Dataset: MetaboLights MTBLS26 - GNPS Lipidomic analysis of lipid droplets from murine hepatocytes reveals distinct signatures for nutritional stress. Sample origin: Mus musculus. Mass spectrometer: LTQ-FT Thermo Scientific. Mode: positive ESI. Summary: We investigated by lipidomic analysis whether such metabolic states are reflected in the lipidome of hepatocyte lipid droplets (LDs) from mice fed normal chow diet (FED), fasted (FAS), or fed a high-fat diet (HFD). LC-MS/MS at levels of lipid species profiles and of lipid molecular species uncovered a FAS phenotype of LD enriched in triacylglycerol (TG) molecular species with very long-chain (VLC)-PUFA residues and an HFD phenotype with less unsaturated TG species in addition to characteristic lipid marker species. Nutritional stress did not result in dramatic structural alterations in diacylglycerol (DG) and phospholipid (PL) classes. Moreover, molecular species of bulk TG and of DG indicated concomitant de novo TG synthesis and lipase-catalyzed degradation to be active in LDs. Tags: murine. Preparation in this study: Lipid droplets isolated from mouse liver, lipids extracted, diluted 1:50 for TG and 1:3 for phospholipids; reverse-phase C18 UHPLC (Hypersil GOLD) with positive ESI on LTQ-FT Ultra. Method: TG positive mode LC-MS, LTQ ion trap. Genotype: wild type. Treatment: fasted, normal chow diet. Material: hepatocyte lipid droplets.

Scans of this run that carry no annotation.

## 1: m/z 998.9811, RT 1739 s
[666.630,8];[667.579,54];[668.540,100];[669.584,97];[670.767,22];[671.708,18];[981.801,14]

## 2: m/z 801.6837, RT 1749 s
[184.059,100];[225.230,9];[447.407,11];[496.545,4];[523.505,14];[633.182,5];[732.545,4];[737.949,8];[738.727,4];[757.858,10]

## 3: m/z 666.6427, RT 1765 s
[277.241,14];[283.258,17];[293.272,100];[295.179,10];[311.372,31];[354.351,33];[374.417,18];[598.929,38];[648.641,13];[649.365,16]

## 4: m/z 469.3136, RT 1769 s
[325.090,35];[338.942,13];[386.959,13];[400.773,100];[402.044,9];[422.917,7];[425.459,8];[433.313,9];[450.961,33];[452.283,13]

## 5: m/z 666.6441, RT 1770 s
[275.247,36];[283.339,22];[293.272,100];[295.265,15];[353.297,12];[354.406,32];[356.267,25];[358.392,13];[374.378,13];[598.856,37]

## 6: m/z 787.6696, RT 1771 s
[183.989,100];[529.494,8];[533.414,8];[604.689,12];[769.809,30]

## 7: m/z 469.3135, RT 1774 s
[325.150,9];[338.984,11];[387.175,9];[400.841,100];[401.965,23];[410.694,13];[422.973,15];[423.770,9];[451.221,30];[451.986,15]

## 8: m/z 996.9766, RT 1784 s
[666.560,100];[667.609,16];[668.597,20];[978.589,5]

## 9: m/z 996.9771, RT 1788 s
[666.585,100];[667.596,38];[668.612,22];[669.594,8];[978.652,5];[979.646,4]

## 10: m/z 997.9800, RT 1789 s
[666.602,31];[667.598,92];[668.635,100];[669.616,20];[670.665,22];[980.701,9]

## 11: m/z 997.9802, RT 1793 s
[666.597,23];[667.655,87];[668.604,100];[669.622,21];[670.676,19];[980.659,14]

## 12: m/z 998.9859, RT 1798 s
[666.585,15];[667.587,65];[668.581,100];[669.567,81];[670.640,20];[671.544,20];[981.630,14]

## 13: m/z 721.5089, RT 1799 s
[227.273,7];[243.000,5];[283.140,52];[652.834,100];[654.273,6];[675.138,13];[679.727,5];[703.182,5];[704.636,5]

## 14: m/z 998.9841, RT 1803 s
[666.601,5];[667.598,40];[668.585,100];[669.543,73];[670.697,19];[671.667,14];[981.243,4];[981.894,6]

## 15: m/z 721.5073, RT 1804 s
[283.328,100];[501.402,11];[595.273,7];[635.747,35];[652.824,30];[660.953,8];[663.316,11];[675.031,51];[702.952,18];[703.727,6]

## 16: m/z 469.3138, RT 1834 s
[325.067,30];[337.175,9];[339.217,8];[400.859,100];[410.951,13];[422.947,11];[426.029,8];[426.746,8];[450.802,26];[451.530,8]

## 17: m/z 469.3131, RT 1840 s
[325.036,12];[328.958,5];[400.813,100];[401.994,5];[409.051,14];[411.189,9];[423.052,15];[450.989,39];[451.741,17];[452.268,10]

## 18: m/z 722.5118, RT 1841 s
[255.225,30];[284.324,15];[309.327,16];[404.147,14];[508.726,23];[527.820,37];[581.671,14];[655.267,24];[675.821,65];[705.257,100]

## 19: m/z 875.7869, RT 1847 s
[575.507,30];[576.438,76];[577.678,10];[578.552,60];[595.332,20];[601.476,57];[602.493,100];[604.485,15];[840.766,10];[858.758,73]

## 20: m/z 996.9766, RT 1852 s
[617.540,5];[666.576,52];[667.627,100];[668.662,16];[669.615,21];[895.412,10];[928.940,5];[950.655,7]

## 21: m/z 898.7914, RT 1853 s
[599.515,51];[600.588,4];[601.483,68];[603.561,6];[830.847,17];[862.678,6];[863.355,7];[863.856,14];[881.525,100]

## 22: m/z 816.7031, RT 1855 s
[184.100,100];[184.859,6];[618.685,5];[631.436,12];[748.718,100];[756.775,5];[769.910,9];[770.785,19];[798.604,17]

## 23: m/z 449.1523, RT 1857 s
[235.932,100];[320.078,6];[380.914,25];[389.040,7];[402.941,12];[404.886,5];[430.958,42];[432.676,9]

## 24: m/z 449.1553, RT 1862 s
[236.021,100];[380.861,17];[388.985,6];[402.925,4];[419.166,5];[430.881,34];[432.843,5]

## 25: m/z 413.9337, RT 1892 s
[265.281,9];[279.006,9];[283.315,10];[287.051,8];[301.261,20];[354.184,7];[367.751,10];[372.787,100];[396.002,17];[398.466,16]

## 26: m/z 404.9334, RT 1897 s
[228.905,30];[242.888,100];[247.048,5];[257.060,31];[261.087,14];[344.904,23];[359.052,15];[381.403,6];[387.088,19];[395.321,5]

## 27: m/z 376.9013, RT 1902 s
[214.977,62];[228.951,100];[232.949,29];[242.922,51];[247.000,67];[330.914,37];[355.349,15];[358.297,37];[359.024,72];[367.743,23]

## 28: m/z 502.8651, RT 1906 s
[221.056,12];[281.094,100];[340.986,6];[358.840,27];[372.915,66];[415.048,19];[456.957,7];[458.887,4];[461.002,5];[484.747,6]

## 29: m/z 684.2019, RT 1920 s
[267.072,5];[341.074,33];[355.096,26];[428.930,100];[445.046,5];[637.946,5]

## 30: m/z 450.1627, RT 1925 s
[236.040,69];[237.039,100];[339.230,4];[375.411,4];[403.864,20];[431.724,12];[432.367,14];[434.184,14];[444.340,13]
